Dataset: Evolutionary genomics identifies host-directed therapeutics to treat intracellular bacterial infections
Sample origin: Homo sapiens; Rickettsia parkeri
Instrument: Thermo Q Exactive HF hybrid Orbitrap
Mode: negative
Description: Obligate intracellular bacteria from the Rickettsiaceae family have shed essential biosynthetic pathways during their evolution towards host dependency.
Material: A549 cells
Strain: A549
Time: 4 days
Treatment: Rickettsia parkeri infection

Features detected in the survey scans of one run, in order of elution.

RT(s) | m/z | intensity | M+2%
379 | 1588.2239 | 1.8e5 | -
380 | 613.5174 | 4.6e5 | -
380 | 538.5208 | 4.0e5 | -
380 | 574.4981 | 3.8e5 | -
380 | 601.5174 | 1.1e6 | -
380 | 867.6331 | 2.8e5 | -
381 | 1289.8462 | 3.4e5 | -
381 | 1240.0565 | 1.8e5 | -
381 | 813.6142 | 9.7e5 | -
381 | 311.1687 | 8.4e5 | -
381 | 1446.1292 | 6.6e5 | -
381 | 821.2842 | 6.3e5 | -
381 | 880.6457 | 6.3e5 | -
381 | 297.1529 | 3.5e5 | -
381 | 756.5919 | 2.7e5 | -
381 | 804.5786 | 2.2e5 | -
382 | 1472.1443 | 1.1e6 | 44
382 | 794.2652 | 6.6e5 | -
382 | 265.1480 | 6.6e5 | -
382 | 866.6308 | 4.7e5 | -
382 | 782.5323 | 4.4e5 | -
382 | 1032.8047 | 3.4e5 | -
382 | 819.6281 | 2.4e5 | -
382 | 309.1723 | 2.3e5 | -
382 | 796.2635 | 2.3e5 | -
382 | 1402.0641 | 1.7e6 | 42
382 | 325.1842 | 8.3e5 | -
382 | 763.5240 | 3.6e5 | -
382 | 885.5820 | 3.3e5 | -
382 | 1432.0749 | 3.0e5 | -
382 | 736.3676 | 2.4e5 | -
382 | 768.5223 | 2.1e5 | -
382 | 339.1999 | 6.7e5 | -
382 | 801.2951 | 5.8e5 | -
382 | 1522.1577 | 4.7e5 | 60
382 | 822.2873 | 2.5e5 | -
382 | 700.8805 | 2.1e5 | -
383 | 699.5222 | 8.8e5 | -
383 | 700.1945 | 3.6e5 | -
383 | 441.3950 | 3.0e5 | -
383 | 592.5318 | 2.7e5 | -
383 | 884.6387 | 2.6e5 | -
383 | 682.5067 | 2.7e5 | -
383 | 700.8489 | 2.1e5 | -
383 | 783.5363 | 2.1e5 | -
383 | 1433.0804 | 1.8e5 | -
383 | 353.2002 | 1.8e5 | -
383 | 750.8978 | 1.7e5 | -
384 | 685.5065 | 7.1e5 | -
384 | 1428.0804 | 5.9e5 | 41
384 | 1470.0957 | 3.6e5 | -
384 | 890.6403 | 3.2e5 | -
384 | 1405.0749 | 2.7e5 | -
384 | 1482.0952 | 2.5e5 | -
384 | 473.2829 | 1.8e5 | -
384 | 1502.0944 | 1.6e6 | 49
384 | 676.5285 | 6.2e5 | -
384 | 778.6003 | 4.3e5 | -
384 | 1444.0778 | 2.3e5 | -
384 | 1499.1585 | 2.2e5 | -
384 | 665.5370 | 1.9e5 | -
385 | 635.4903 | 3.5e5 | -
385 | 637.5047 | 2.6e5 | -
385 | 1562.1534 | 2.4e5 | 81
385 | 672.4162 | 2.3e5 | -
385 | 271.2281 | 2.0e5 | -
385 | 745.5512 | 1.9e5 | -
385 | 236.1051 | 4.0e5 | -
385 | 1520.1078 | 3.3e5 | -
385 | 650.5095 | 3.0e5 | -
385 | 1082.8209 | 2.7e5 | -
385 | 750.1840 | 2.6e5 | -
385 | 853.6102 | 2.4e5 | -
385 | 818.5330 | 1.9e5 | -
385 | 337.3113 | 1.7e5 | -
385 | 1478.0954 | 8.5e5 | 60
385 | 832.5497 | 4.0e5 | -
385 | 935.5972 | 3.1e5 | -
385 | 813.5431 | 2.7e5 | -
385 | 750.9310 | 2.5e5 | -
385 | 1456.0978 | 2.1e5 | -
385 | 459.3273 | 1.8e5 | -
386 | 856.6468 | 1.1e6 | -
386 | 674.3508 | 9.4e5 | -
386 | 882.6242 | 6.7e5 | -
386 | 1494.0902 | 2.9e5 | -
386 | 793.6156 | 2.8e5 | -
386 | 684.4333 | 2.1e5 | -
386 | 779.6026 | 2.0e5 | -
386 | 780.5558 | 1.0e6 | -
386 | 711.5219 | 8.6e5 | -
386 | 829.6492 | 7.1e5 | -
386 | 493.3591 | 2.9e5 | -
386 | 1462.1217 | 1.8e5 | 76
386 | 333.2801 | 1.8e5 | -
387 | 843.6659 | 1.4e6 | 16
387 | 725.5373 | 9.1e5 | -
387 | 817.6482 | 6.1e5 | -
387 | 1512.1354 | 4.8e5 | -
387 | 1538.1505 | 3.2e5 | -
387 | 810.4055 | 2.8e5 | -
387 | 756.5560 | 1.7e6 | 13
387 | 796.3888 | 3.6e5 | -
387 | 708.5224 | 3.4e5 | -
387 | 878.6288 | 2.6e5 | -
387 | 808.5509 | 2.0e5 | -
388 | 803.5939 | 1.3e6 | -
388 | 803.6317 | 4.9e5 | -
388 | 802.5696 | 3.9e5 | -
388 | 922.6559 | 3.1e5 | -
388 | 239.0595 | 2.7e5 | -
388 | 1488.1375 | 4.3e5 | -
388 | 1052.6937 | 2.1e5 | -
388 | 606.3779 | 1.9e5 | -
388 | 908.6414 | 1.8e5 | -
389 | 223.0280 | 4.0e5 | -
389 | 826.4001 | 4.0e5 | -
389 | 812.3835 | 3.0e5 | -
389 | 1099.2728 | 1.8e5 | 84
389 | 748.3878 | 8.1e5 | 16
389 | 734.3721 | 7.8e5 | -
389 | 1594.2029 | 2.2e5 | 49
390 | 1514.1513 | 5.5e5 | 58
391 | 795.6351 | 2.0e5 | -
391 | 1540.1636 | 3.9e5 | -
392 | 852.4506 | 2.6e5 | -
392 | 599.4899 | 2.1e5 | -
392 | 729.5622 | 1.3e6 | -
392 | 772.5869 | 8.1e5 | -
392 | 778.5697 | 4.0e5 | -
392 | 850.6376 | 3.2e5 | -
392 | 849.5969 | 2.2e5 | -
392 | 501.4320 | 1.8e5 | -
393 | 914.6128 | 4.5e5 | -
393 | 1541.1710 | 3.3e5 | -
393 | 852.6613 | 2.5e5 | -
393 | 928.6276 | 5.0e5 | -
393 | 866.4669 | 2.8e5 | -
394 | 658.5073 | 2.4e5 | -
394 | 822.5811 | 2.0e5 | -
394 | 850.4365 | 2.1e5 | -
395 | 301.7967 | 3.7e5 | -
395 | 768.9516 | 1.9e5 | -
395 | 675.5214 | 8.5e5 | -
396 | 1538.1158 | 6.2e5 | -
396 | 661.5059 | 5.9e5 | -
396 | 1582.1785 | 5.5e5 | 66
396 | 608.4905 | 4.7e5 | -
396 | 880.6449 | 4.5e5 | -
396 | 337.3115 | 1.8e5 | -
396 | 771.5653 | 1.3e6 | -
396 | 611.4900 | 1.1e6 | 16
396 | 301.7874 | 3.9e5 | -
396 | 744.4566 | 2.4e5 | -
396 | 808.3888 | 2.2e5 | -
396 | 866.6304 | 2.7e5 | -
396 | 720.3362 | 2.1e5 | -
396 | 522.5256 | 1.9e5 | -
397 | 850.5602 | 3.7e5 | -
397 | 1567.1869 | 2.4e5 | -
398 | 585.5221 | 1.2e6 | -
398 | 954.6449 | 2.1e5 | -
398 | 940.6281 | 2.1e5 | -
398 | 875.6103 | 2.0e5 | -
398 | 250.1447 | 1.8e5 | -
398 | 818.6294 | 1.1e6 | -
398 | 558.5029 | 3.9e5 | 30
399 | 764.5609 | 1.2e6 | -
399 | 265.1479 | 8.4e5 | -
399 | 325.1842 | 7.0e5 | -
399 | 339.1998 | 4.7e5 | -
399 | 896.6415 | 4.6e5 | -
399 | 1163.7517 | 4.1e5 | 29
399 | 843.5949 | 4.0e5 | -
399 | 297.1528 | 3.2e5 | -
399 | 309.1737 | 3.1e5 | -
399 | 780.5735 | 2.0e5 | -
399 | 581.3725 | 2.0e5 | -
399 | 895.6942 | 1.8e5 | -
399 | 830.6306 | 1.2e6 | -
399 | 311.1687 | 7.9e5 | -
399 | 714.3026 | 6.2e5 | 57
399 | 868.6480 | 5.6e5 | -
399 | 716.5563 | 3.3e5 | -
399 | 881.6459 | 3.3e5 | -
399 | 839.6306 | 2.4e5 | -
399 | 636.5191 | 2.3e5 | -
399 | 353.2002 | 2.0e5 | -
399 | 598.5173 | 2.0e5 | -
400 | 898.6562 | 1.4e6 | 20
400 | 600.5140 | 1.3e6 | 36
400 | 724.3314 | 1.3e6 | 9
400 | 687.5213 | 1.0e6 | 23
400 | 634.5061 | 9.4e5 | -
400 | 882.6632 | 9.3e5 | -
400 | 884.6379 | 8.4e5 | -
400 | 855.6234 | 7.4e5 | -
400 | 816.6147 | 6.7e5 | -
400 | 301.7925 | 5.9e5 | -
400 | 817.5803 | 3.8e5 | -
400 | 721.3329 | 3.4e5 | -
400 | 1532.1633 | 3.1e5 | 50
400 | 1590.1794 | 2.6e5 | 84
400 | 601.4615 | 2.4e5 | -
400 | 1566.1820 | 2.4e5 | -
400 | 704.5123 | 2.4e5 | -
400 | 786.5320 | 2.0e5 | -
400 | 705.5161 | 1.9e5 | -
400 | 1189.7673 | 1.7e5 | -
400 | 855.6675 | 1.4e6 | -
400 | 607.5434 | 6.5e5 | -
400 | 1558.1774 | 5.9e5 | 55
400 | 1310.0980 | 5.1e5 | 31
400 | 564.5367 | 4.8e5 | -
400 | 684.5227 | 4.7e5 | -
400 | 409.4052 | 4.5e5 | -
400 | 628.4814 | 4.1e5 | -
400 | 1542.1821 | 3.5e5 | 52
400 | 1277.8474 | 2.9e5 | 52
400 | 897.6441 | 2.7e5 | -
400 | 1464.1041 | 2.1e5 | -
400 | 1522.1205 | 4.3e5 | -
400 | 678.5307 | 3.0e5 | -
401 | 1568.1952 | 2.0e5 | -
401 | 844.4828 | 1.7e5 | -
402 | 1555.2155 | 4.1e5 | 44
402 | 854.6301 | 1.4e6 | -
402 | 840.6146 | 9.1e5 | -
402 | 744.6574 | 2.3e5 | -
402 | 852.6604 | 1.9e5 | -
403 | 1498.1215 | 1.1e6 | -
403 | 635.5106 | 4.7e5 | -
403 | 301.7875 | 4.3e5 | -
403 | 807.5514 | 3.9e5 | -
403 | 809.3848 | 3.9e5 | -
403 | 1512.0980 | 3.7e5 | -
403 | 594.5472 | 3.7e5 | -
403 | 929.6083 | 2.5e5 | -
403 | 1494.1262 | 1.8e5 | -
403 | 488.3782 | 8.8e5 | -
403 | 826.3991 | 8.4e5 | -
403 | 666.3642 | 7.3e5 | -
403 | 608.5652 | 3.9e5 | -
403 | 734.3723 | 3.3e5 | -
403 | 829.6461 | 2.4e5 | -
404 | 812.3840 | 8.0e5 | -
404 | 812.5441 | 5.4e5 | -
404 | 1500.1266 | 6.0e5 | -
404 | 744.1881 | 3.6e5 | -
404 | 493.3591 | 2.7e5 | -
404 | 416.0221 | 2.7e5 | -
404 | 581.5268 | 2.5e5 | -
404 | 826.5598 | 1.2e6 | 17
404 | 298.1300 | 6.9e5 | -
404 | 808.5538 | 2.0e5 | -
404 | 413.2911 | 1.8e5 | -
405 | 301.7932 | 4.5e5 | -
405 | 1076.8316 | 2.5e5 | -
405 | 744.9463 | 1.8e5 | -
405 | 930.6116 | 1.7e5 | -
405 | 1516.1327 | 4.2e5 | 39
405 | 1513.1022 | 2.9e5 | -
405 | 813.5474 | 2.3e5 | -
405 | 650.5732 | 2.1e5 | -
405 | 672.4172 | 1.8e5 | -
406 | 782.5712 | 1.1e6 | 17
406 | 450.3152 | 4.3e5 | -
406 | 1524.1347 | 3.5e5 | 52
406 | 843.6650 | 1.6e6 | 17
406 | 654.4967 | 6.9e5 | -
406 | 1543.2057 | 3.9e5 | 40
406 | 793.3893 | 2.5e5 | -
406 | 819.6395 | 1.9e5 | -
406 | 697.4396 | 1.9e5 | -
407 | 810.4053 | 8.4e5 | -
407 | 748.3666 | 5.4e5 | -
407 | 772.5784 | 1.4e6 | -
407 | 796.3889 | 8.2e5 | 17
407 | 804.6168 | 1.2e6 | -
407 | 869.6438 | 5.1e5 | -
407 | 861.6428 | 3.9e5 | -
407 | 890.7073 | 2.0e5 | -
408 | 790.5984 | 6.6e5 | -
408 | 409.4052 | 6.1e5 | -
408 | 653.5470 | 3.0e5 | -
408 | 773.5809 | 2.7e5 | -
408 | 906.6612 | 1.8e5 | -
409 | 866.6745 | 3.8e5 | -
409 | 889.7029 | 3.3e5 | -
409 | 680.5122 | 3.1e5 | -
409 | 875.6871 | 2.5e5 | -
409 | 653.4946 | 1.8e5 | -
409 | 740.5617 | 1.3e6 | -
409 | 882.6619 | 8.5e5 | -
409 | 839.6297 | 2.8e5 | -
409 | 852.5756 | 2.7e5 | -
409 | 925.6755 | 2.7e5 | -
410 | 732.5564 | 3.9e5 | -
410 | 1542.1843 | 2.6e5 | -
410 | 813.6143 | 8.2e5 | -
410 | 868.6456 | 4.6e5 | -
410 | 833.6049 | 3.5e5 | -
410 | 664.5249 | 3.1e5 | -
411 | 898.6124 | 3.4e5 | -
411 | 912.6308 | 3.2e5 | -
411 | 869.6810 | 1.9e5 | -
411 | 1518.1824 | 1.8e5 | -
411 | 633.6200 | 3.0e5 | -
411 | 669.5111 | 6.7e5 | 18
411 | 1103.7344 | 2.1e5 | -
412 | 1524.1705 | 4.9e5 | -
412 | 873.6770 | 4.3e5 | -
412 | 874.6170 | 2.8e5 | -
412 | 1578.2383 | 2.5e5 | 69
412 | 809.6021 | 2.0e5 | -
412 | 732.5925 | 2.0e5 | -
412 | 1519.1867 | 1.7e5 | -
412 | 789.6138 | 8.5e5 | 12
412 | 802.5768 | 6.9e5 | -
412 | 814.6177 | 4.3e5 | -
412 | 666.5116 | 2.9e5 | -
412 | 854.4310 | 2.8e5 | -
412 | 840.4150 | 2.7e5 | -
412 | 1129.7492 | 2.5e5 | -
412 | 883.6947 | 1.9e5 | -
412 | 795.6227 | 1.9e5 | -
413 | 683.5267 | 9.5e5 | 15
413 | 888.6337 | 2.1e5 | -
413 | 886.6560 | 3.9e5 | -
414 | 924.6737 | 4.4e5 | -
414 | 724.5367 | 2.1e5 | -
414 | 1532.1415 | 1.9e5 | -
414 | 824.4202 | 1.8e5 | -
414 | 838.4355 | 1.8e5 | -
414 | 861.6755 | 8.6e5 | 19
414 | 857.6809 | 6.6e5 | -
414 | 1500.1768 | 6.4e5 | 52
414 | 847.6612 | 5.4e5 | -
414 | 1494.9417 | 5.1e5 | 34
414 | 758.4282 | 3.5e5 | -
414 | 815.5604 | 2.9e5 | -
414 | 843.6651 | 2.9e5 | -
414 | 652.5645 | 2.4e5 | -
414 | 1317.1185 | 2.0e5 | 71
414 | 748.3882 | 1.7e5 | -
415 | 606.5590 | 1.3e6 | 12
415 | 677.5400 | 1.3e6 | -
415 | 599.5300 | 7.9e5 | -
415 | 1506.1268 | 6.6e5 | 44
415 | 563.5523 | 3.3e5 | -
415 | 601.5275 | 3.2e5 | -
415 | 734.3727 | 2.6e5 | -
415 | 904.2883 | 2.5e5 | -
415 | 709.5419 | 2.0e5 | -
415 | 834.5658 | 7.4e5 | -
415 | 918.3044 | 5.0e5 | -
415 | 798.3681 | 3.0e5 | -
415 | 937.6137 | 2.5e5 | -
415 | 602.5304 | 2.0e5 | -
415 | 921.2783 | 1.9e5 | -
415 | 1526.1890 | 7.6e5 | 46
415 | 647.5866 | 4.5e5 | -
415 | 629.5481 | 2.9e5 | -
415 | 723.5372 | 2.7e5 | -
415 | 910.6559 | 2.7e5 | -
415 | 820.5493 | 2.6e5 | -
415 | 784.3523 | 2.3e5 | -
415 | 1552.2067 | 2.2e5 | -
415 | 612.5596 | 2.1e5 | -
415 | 859.6249 | 2.0e5 | -
415 | 1084.8353 | 1.9e5 | -
416 | 1192.7951 | 1.1e6 | 23
416 | 1178.7782 | 3.7e5 | 32
416 | 600.5333 | 3.2e5 | -
416 | 301.7901 | 2.9e5 | -
416 | 742.5747 | 2.4e5 | -
416 | 1291.8623 | 5.3e5 | -
416 | 782.5697 | 3.5e5 | -
416 | 758.6086 | 2.2e5 | -
417 | 821.6395 | 2.8e5 | -
418 | 857.6461 | 6.3e5 | -
418 | 843.6307 | 4.4e5 | -
418 | 858.6220 | 3.7e5 | -
418 | 815.6303 | 1.4e6 | 13
418 | 835.6186 | 5.1e5 | 17
418 | 1166.7790 | 4.0e5 | -
418 | 846.6078 | 3.4e5 | -
418 | 1592.2585 | 1.9e5 | 53
418 | 900.6314 | 6.4e5 | 17
419 | 914.6498 | 6.5e5 | 18
419 | 870.6684 | 6.1e5 | -
419 | 823.6076 | 3.4e5 | -
419 | 950.6875 | 3.0e5 | -
419 | 808.5971 | 2.7e5 | -
419 | 661.4980 | 2.5e5 | -
419 | 239.0596 | 2.2e5 | -
419 | 301.7949 | 2.0e5 | -
420 | 873.6754 | 6.5e5 | -
420 | 685.5425 | 5.6e5 | -
420 | 223.0280 | 3.3e5 | -
